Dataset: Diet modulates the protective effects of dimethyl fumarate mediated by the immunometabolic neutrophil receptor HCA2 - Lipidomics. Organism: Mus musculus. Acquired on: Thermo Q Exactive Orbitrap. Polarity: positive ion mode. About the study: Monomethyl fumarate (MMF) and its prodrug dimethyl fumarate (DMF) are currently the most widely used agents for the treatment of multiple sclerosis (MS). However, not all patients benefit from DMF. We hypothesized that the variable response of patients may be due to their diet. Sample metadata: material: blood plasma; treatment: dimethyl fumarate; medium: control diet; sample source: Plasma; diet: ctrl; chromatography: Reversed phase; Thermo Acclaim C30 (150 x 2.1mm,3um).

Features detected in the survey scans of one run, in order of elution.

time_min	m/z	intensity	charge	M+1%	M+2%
7.99	1551.116	2.6e6	-	-	-
7.99	907.530	2.5e6	1	65	-
7.99	1654.098	2.2e6	1	127	-
7.99	1573.600	2.1e6	2	155	-
7.99	1183.326	2.0e6	1	85	-
7.99	805.052	1.7e6	1	29	-
7.99	1711.069	1.6e6	1	108	85
7.99	1649.589	1.3e6	-	-	-
7.99	841.617	1.3e6	-	-	-
7.99	794.056	1.2e6	-	-	-
7.99	1623.579	1.0e6	2	110	-
7.99	771.560	9.4e5	-	-	-
7.99	1258.306	9.3e5	-	-	-
7.99	862.506	7.1e5	-	-	-
7.99	1630.084	6.9e5	-	-	-
7.99	1613.592	6.7e5	-	-	-
7.99	1127.571	4.9e5	-	-	-
8.06	852.558	1.1e7	1	50	-
8.06	872.536	8.9e6	1	46	16
8.06	835.531	4.2e6	1	41	-
8.06	1617.088	3.2e6	1	103	60
8.06	790.534	2.5e6	1	74	-
8.06	764.523	2.0e6	1	44	-
8.06	810.600	1.1e6	-	-	-
8.06	760.586	9.8e5	-	-	-
8.06	745.481	8.4e5	-	-	-
8.06	929.508	7.8e5	-	-	-
8.06	1547.089	7.8e5	-	-	-
8.06	914.637	7.6e5	2	58	-
8.06	1169.816	6.4e5	-	-	-
8.06	1593.085	6.4e5	-	-	-
8.06	792.042	6.3e5	-	-	-
8.06	890.530	5.7e5	-	-	-
8.06	1687.566	5.6e5	-	-	-
8.06	1670.063	5.2e5	-	-	-
8.10	857.514	5.1e6	1	50	-
8.10	879.494	2.3e6	-	-	-
8.10	940.521	1.2e6	1	61	-
8.10	892.626	5.5e5	-	-	-
8.17	882.597	2.5e6	1	47	-
8.17	1604.087	2.0e6	1	98	48
8.17	1626.070	1.8e6	1	95	-
8.17	922.553	6.5e5	-	-	-
8.21	601.518	1.1e7	1	41	-
8.21	839.553	1.1e7	1	45	-
8.21	816.550	3.6e6	-	-	-
8.21	822.526	3.6e6	1	44	-
8.21	879.576	2.4e6	1	41	-
8.21	859.601	1.6e6	-	-	-
8.21	905.513	9.7e5	-	-	-
8.21	1705.040	5.0e5	-	-	-
8.26	846.521	5.9e6	1	48	-
8.26	816.588	5.5e6	1	58	-
8.26	740.559	2.6e6	-	-	-
8.26	1513.101	2.2e6	-	-	-
8.26	826.592	9.5e5	-	-	-
8.32	896.536	1.1e7	-	-	-
8.32	740.522	5.0e6	-	-	-
8.32	649.516	3.3e6	1	63	-
8.32	1984.358	3.1e6	-	-	-
8.32	1628.082	1.9e6	1	112	-
8.36	1550.109	8.8e6	1	100	57
8.36	1623.117	6.1e6	2	187	-
8.36	1231.332	5.6e6	2	169	-
8.36	766.573	4.3e6	-	-	-
8.36	817.556	2.5e6	2	98	-
8.36	1654.098	2.0e6	-	-	-
8.36	2071.385	1.8e6	-	-	-
8.36	1650.070	1.3e6	-	-	-
8.43	1634.612	9.5e6	1	90	68
8.43	1576.127	8.7e6	1	94	49
8.43	1985.891	6.9e6	2	131	-
8.43	2036.883	6.5e6	2	205	-
8.43	2390.677	5.7e6	1	45	-
8.43	1974.904	4.8e6	-	-	-
8.43	1573.123	4.5e6	-	-	-
8.43	1220.341	4.3e6	2	122	-
8.43	2025.898	3.9e6	2	224	-
8.43	2419.185	3.7e6	2	201	-
8.43	2028.909	3.5e6	1	52	-
8.43	1582.614	3.3e6	2	201	-
8.43	685.558	3.2e6	-	-	-
8.43	2429.171	2.8e6	-	-	-
8.43	2014.903	2.7e6	2	259	-
8.43	790.575	1.9e6	-	-	-
8.43	2422.677	1.8e6	-	-	-
8.43	2071.882	1.5e6	-	-	-
8.46	1639.590	8.2e6	-	-	-
8.46	1406.139	7.3e6	1	87	-
8.46	1987.896	5.6e6	-	-	-
8.46	806.423	3.7e6	-	-	-
8.46	1584.622	3.6e6	1	53	-
8.46	2420.694	3.4e6	-	-	-
8.46	2029.411	2.9e6	-	-	-
8.46	2444.689	2.7e6	-	-	-
8.46	2432.685	2.0e6	-	-	-
8.46	2404.179	1.5e6	-	-	-
8.51	1531.114	1.0e7	1	97	50
8.51	1535.151	8.8e6	1	103	49
8.51	776.577	5.6e6	1	47	-
8.51	2051.903	5.4e6	-	-	-
8.51	2050.396	4.9e6	1	131	-
8.51	1647.620	4.8e6	1	69	-
8.51	1648.123	4.5e6	1	52	-
8.51	1988.402	3.7e6	-	-	-
8.51	1596.126	3.4e6	-	-	-
8.51	2401.678	3.2e6	1	119	-
8.51	2416.682	3.0e6	-	-	-
8.51	1998.901	3.0e6	-	-	-
8.51	1180.840	3.0e6	-	-	-
8.51	1668.105	2.3e6	-	-	-
8.51	2012.402	2.0e6	-	-	-
8.51	716.555	1.9e6	-	-	-
8.51	1651.102	1.3e6	-	-	-
8.51	1692.109	1.3e6	-	-	-
8.58	1244.842	3.7e6	2	83	-
8.58	1604.081	3.2e6	-	-	-
8.58	1558.132	2.7e6	-	-	-
8.58	802.592	1.9e6	-	-	-
8.58	1652.084	1.8e6	1	128	-
8.63	815.551	4.6e6	-	-	-
8.63	1630.101	2.8e6	1	91	-
8.63	742.572	1.7e6	-	-	-
8.68	625.518	9.8e6	1	43	-
8.68	841.567	4.6e6	-	-	-
8.68	1561.099	4.5e6	-	-	-
8.68	792.551	3.4e6	1	55	-
8.73	796.584	6.9e6	1	59	-
8.73	1520.206	6.9e6	1	103	-
8.73	1610.111	6.1e6	-	-	-
8.73	613.518	5.8e6	-	-	-
8.73	1655.104	2.5e6	-	-	-
8.79	1977.389	1.1e7	1	103	-
8.79	2344.167	4.6e6	-	-	-
8.79	1195.326	4.4e6	2	107	-
8.79	1606.101	2.9e6	1	106	61
8.79	1989.896	2.6e6	1	192	-
8.79	2356.169	2.1e6	2	328	-
8.79	1485.134	1.9e6	-	-	-
8.79	1954.396	1.8e6	-	-	-
8.84	1967.402	1.1e7	-	-	-
8.84	2367.669	8.8e6	-	-	-
8.84	2359.690	8.6e6	-	-	-
8.84	1967.904	8.2e6	-	-	-
8.84	1954.903	6.9e6	-	-	-
8.84	1575.114	6.3e6	2	179	-
8.84	1965.893	6.2e6	2	173	-
8.84	2338.662	3.7e6	-	-	-
8.84	1184.338	3.4e6	2	132	-
8.84	1953.891	1.6e6	-	-	-
8.84	2332.175	1.2e6	-	-	-
8.84	2330.671	1.2e6	-	-	-
8.84	767.576	1.0e6	-	-	-
8.90	1573.101	9.8e6	-	-	-
8.90	575.502	5.7e6	-	-	-
8.90	2380.678	3.8e6	2	158	-
8.90	1592.595	2.5e6	-	-	-
8.90	2364.671	1.8e6	-	-	-
8.96	601.517	4.1e6	-	-	-
9.02	1501.112	6.7e6	-	-	-
9.02	1942.395	4.1e6	-	-	-
9.07	1908.912	9.2e6	1	54	-
9.07	1905.893	6.1e6	2	206	-
9.07	2288.202	5.8e6	-	-	-
9.07	1490.114	4.7e6	1	76	-
9.07	2321.177	3.2e6	-	-	-
9.07	2675.952	2.6e6	-	-	-
9.12	1527.616	1.1e7	2	124	-
9.12	1516.970	1.0e7	-	-	-
9.12	2300.708	8.9e6	1	78	36
9.12	1517.296	8.1e6	-	-	-
9.12	705.588	7.2e6	1	39	-
9.12	379.027	6.7e6	2	43	-
9.12	379.277	5.6e6	-	-	-
9.12	2288.705	4.4e6	-	-	-
9.12	1914.893	4.3e6	-	-	-
9.12	1922.416	3.9e6	-	-	-
9.12	1148.844	3.8e6	2	114	-
9.12	2677.475	3.7e6	-	-	-
9.12	260.228	2.6e6	-	-	-
9.12	260.299	2.4e6	-	-	-
9.18	2296.166	1.1e7	2	212	-
9.18	2295.673	1.0e7	-	-	-
9.18	2298.183	8.3e6	-	-	-
9.18	1549.132	7.9e6	-	-	-
9.18	1916.892	6.6e6	2	229	-
9.18	1927.387	5.7e6	-	-	-
9.18	2306.683	3.8e6	1	80	-
9.18	2319.683	3.1e6	1	81	-
9.18	2302.200	2.1e6	2	154	-
9.20	1540.623	1.1e7	1	55	-
9.20	2321.689	9.1e6	2	140	-
9.20	1929.895	9.1e6	2	183	-
9.20	2308.684	7.7e6	2	215	-
9.20	1942.902	7.3e6	2	210	-
9.20	1159.332	6.0e6	2	128	-
9.20	2312.697	4.2e6	1	108	-
9.20	1555.597	3.5e6	-	-	-
9.20	2334.183	3.5e6	2	162	-
9.20	796.522	3.0e6	1	58	-
9.20	1542.600	2.4e6	-	-	-
9.20	1563.622	2.2e6	-	-	-
9.20	769.557	1.9e6	-	-	-
9.26	2347.696	7.7e6	1	168	103
9.26	1566.637	7.7e6	-	-	-
9.26	1577.134	7.2e6	2	115	-
9.26	2348.206	6.8e6	2	190	-
9.26	2325.702	6.7e6	1	63	-
9.26	1955.913	6.5e6	2	157	-
9.26	2350.702	4.8e6	-	-	-
9.26	1582.105	4.5e6	-	-	-
9.26	1946.920	3.9e6	-	-	-
9.26	651.532	3.8e6	-	-	-
9.26	1583.622	3.4e6	-	-	-
9.26	2339.194	3.1e6	-	-	-
9.26	2313.194	2.9e6	2	153	-
9.26	1576.134	2.7e6	-	-	-
9.26	1948.396	2.5e6	-	-	-
9.26	2326.183	2.4e6	2	176	-
9.33	1185.345	7.7e6	2	103	-
9.33	1550.116	7.7e6	-	-	-
9.33	1172.337	6.3e6	2	151	-
9.33	1604.162	5.5e6	1	102	-
9.33	816.590	5.1e6	-	-	-
9.33	577.519	4.9e6	-	-	-
9.33	1563.113	2.6e6	-	-	-
9.33	2345.679	1.8e6	-	-	-
9.33	1961.397	1.5e6	-	-	-
9.38	625.518	9.8e6	1	47	-
9.38	717.591	7.8e6	1	52	-
9.38	846.597	7.0e6	1	59	-
9.38	848.537	4.9e6	-	-	-
9.38	874.556	4.6e6	-	-	-
9.38	1588.126	3.5e6	1	89	-
9.38	805.552	2.8e6	-	-	-
9.38	1633.121	1.8e6	-	-	-
9.38	703.577	1.6e6	-	-	-
9.43	842.627	1.1e7	1	56	-
9.43	1614.140	2.2e6	-	-	-
9.43	1602.138	2.2e6	-	-	-
9.48	1535.171	9.4e6	-	-	-
9.48	1585.184	4.8e6	-	-	-
9.48	1555.151	3.4e6	-	-	-
9.48	1510.157	2.5e6	-	-	-
9.55	1546.199	8.6e6	-	-	-
9.55	1469.128	6.8e6	-	-	-
9.55	1645.114	6.2e6	1	73	-
9.55	1587.206	5.1e6	1	110	-
9.55	751.599	4.6e6	-	-	-
9.55	1548.190	2.2e6	-	-	-
9.59	1695.137	1.1e7	1	88	68
9.59	1616.161	8.1e6	1	89	-
9.59	1499.173	6.9e6	1	75	-
9.59	1662.151	4.8e6	1	110	-
9.59	2678.706	4.6e6	-	-	-
9.59	1501.100	3.2e6	-	-	-
9.59	1600.164	2.7e6	-	-	-
9.59	341.304	2.5e6	-	-	-
9.59	2557.691	2.0e6	1	92	101
9.59	1634.124	1.6e6	-	-	-
9.59	785.706	1.0e6	-	-	-
9.59	2583.687	1.0e6	-	-	-
9.65	1530.143	7.9e6	1	94	30
9.65	1576.165	7.9e6	1	93	-
9.65	860.617	5.7e6	1	55	-
9.65	1603.178	4.6e6	-	-	-
9.65	1796.098	4.3e6	1	111	67
9.65	1495.148	2.1e6	1	96	-
9.65	1504.129	1.8e6	1	59	-
9.65	716.557	1.6e6	-	-	-
9.65	1626.184	1.4e6	-	-	-
9.65	1723.160	8.4e5	-	-	-
9.71	1551.152	9.6e6	-	-	-
9.71	1556.164	7.8e6	1	93	40
9.71	601.519	7.5e6	1	33	-
9.71	1520.183	4.8e6	-	-	-
9.71	1693.122	4.2e6	1	103	-
9.71	1525.192	2.7e6	1	90	-
9.71	837.608	2.4e6	-	-	-
9.71	1553.149	2.3e6	-	-	-
9.71	1575.150	2.3e6	-	-	-
9.71	632.523	2.0e6	-	-	-
9.71	931.524	1.9e6	-	-	-
9.71	615.500	1.5e6	-	-	-
9.71	1654.132	1.4e6	-	-	-
9.71	1667.107	8.8e5	-	-	-
9.76	830.565	1.1e7	1	46	-
9.76	692.558	3.8e6	1	46	-
9.76	1615.145	2.4e6	-	-	-
9.76	840.588	1.5e6	-	-	-
9.76	1599.147	1.4e6	-	-	-
9.76	1685.144	1.3e6	-	-	-
9.76	1715.100	1.1e6	1	149	-
9.76	1199.360	1.1e6	-	-	-
9.76	1183.370	9.7e5	-	-	-
9.76	1540.118	8.0e5	-	-	-
9.81	1580.163	7.7e6	1	85	63
9.81	788.556	5.1e6	1	61	-
9.81	774.544	4.7e6	-	-	-
9.81	1606.178	3.9e6	1	89	40
9.81	1602.148	3.2e6	-	-	-
9.81	814.571	2.1e6	1	58	-
9.81	743.608	1.6e6	-	-	-
9.81	1628.166	1.6e6	-	-	-
9.81	822.541	1.6e6	1	48	-
9.81	1638.151	1.4e6	-	-	-
9.81	1564.124	1.4e6	-	-	-
9.81	1681.124	1.3e6	1	105	-
9.81	1211.867	1.1e6	-	-	-
9.81	769.555	5.8e5	-	-	-
9.81	704.576	4.3e5	-	-	-
9.86	863.564	9.0e6	1	61	-
9.86	885.546	8.9e6	1	55	-
9.86	1647.138	4.5e6	1	94	47
9.86	1659.141	3.3e6	1	85	60
9.86	829.618	2.2e6	1	47	-
9.86	1669.121	2.0e6	1	113	-
9.86	1743.145	1.8e6	-	-	-
9.86	812.543	1.8e6	1	39	-
9.86	1728.124	1.7e6	-	-	-
9.86	1691.102	1.2e6	1	144	-
9.86	828.549	1.0e6	1	61	-
9.86	1704.110	8.1e5	1	89	-
9.86	975.518	8.0e5	-	-	-
9.86	942.540	4.4e5	-	-	-
9.92	844.621	3.6e6	1	57	-
9.92	874.555	3.6e6	1	50	-
9.92	844.583	2.9e6	-	-	-
9.92	907.528	2.7e6	1	49	-
9.92	805.553	1.6e6	-	-	-
9.98	723.510	1.1e7	-	-	-
9.98	570.547	8.0e6	1	41	-
9.98	721.507	6.2e6	-	-	-
9.98	1469.013	5.8e6	1	98	-
9.98	651.535	5.6e6	1	46	-
9.98	722.503	5.3e6	-	-	-
9.98	701.409	4.8e6	-	-	-
9.98	719.578	4.5e6	1	23	-
9.98	708.511	4.5e6	-	-	-
9.98	766.538	4.0e6	-	-	-
9.98	726.462	3.9e6	-	-	-
9.98	439.203	3.8e6	-	-	-
9.98	1447.031	3.3e6	1	106	-
9.98	1460.027	1.9e6	-	-	-
9.98	1473.043	1.7e6	-	-	-
9.98	843.584	1.2e6	-	-	-
10.03	750.544	8.3e6	1	52	-
10.03	682.538	3.5e6	1	44	-
10.03	687.495	3.0e6	1	42	-
10.03	867.583	2.5e6	-	-	-
10.03	609.524	1.8e6	-	-	-
10.03	848.537	1.3e6	1	55	-
10.03	886.630	1.2e6	1	49	-
10.03	872.540	1.0e6	-	-	-
10.03	848.615	8.0e5	-	-	-
10.08	1457.012	5.7e6	1	96	-
10.08	764.558	4.5e6	1	51	-
10.08	1435.031	3.2e6	1	73	45
10.08	768.518	1.4e6	-	-	-
10.14	1544.165	9.7e6	1	95	52
10.14	718.575	9.3e6	-	-	-
10.14	1540.170	8.5e6	1	93	53
10.14	1556.165	6.1e6	1	88	-
10.14	862.554	5.8e6	-	-	-
10.14	1552.169	2.9e6	1	96	-
10.14	1536.179	2.4e6	-	-	-
10.14	740.558	1.4e6	1	44	-
10.14	884.576	1.4e6	-	-	-
10.14	930.543	1.1e6	-	-	-
10.19	820.582	6.6e6	1	57	-
10.19	1582.181	5.5e6	1	85	61
10.19	810.539	3.7e6	-	-	-
10.19	637.481	2.1e6	-	-	-
10.19	900.570	1.7e6	1	62	-
10.19	1577.164	1.4e6	-	-	-
10.19	1535.121	9.4e5	-	-	-
10.25	577.519	1.9e6	-	-	-
10.32	1644.193	8.9e6	1	91	60
10.32	924.570	7.7e6	1	52	-
10.32	1628.195	7.1e6	-	-	-
10.32	1602.182	5.9e6	1	90	51
10.32	1633.203	3.7e6	-	-	-
10.32	1615.152	1.4e6	-	-	-
10.32	1627.168	1.2e6	-	-	-
10.36	1578.182	8.6e6	-	-	-
10.36	906.605	5.1e6	-	-	-
10.36	1640.161	4.9e6	-	-	-
10.36	1642.167	4.5e6	-	-	-
10.36	1629.671	2.8e6	-	-	-
10.36	835.710	2.7e6	-	-	-
10.36	1588.207	2.2e6	-	-	-
10.36	1601.167	1.7e6	-	-	-
10.36	1212.874	1.4e6	-	-	-
10.36	2026.953	1.1e6	-	-	-
10.43	1660.151	5.7e6	-	-	-
10.43	1186.857	3.5e6	-	-	-
10.43	1662.159	2.4e6	1	53	-
10.43	1560.115	1.8e6	-	-	-
10.43	1685.154	1.1e6	-	-	-
10.50	1516.126	9.8e6	1	95	78
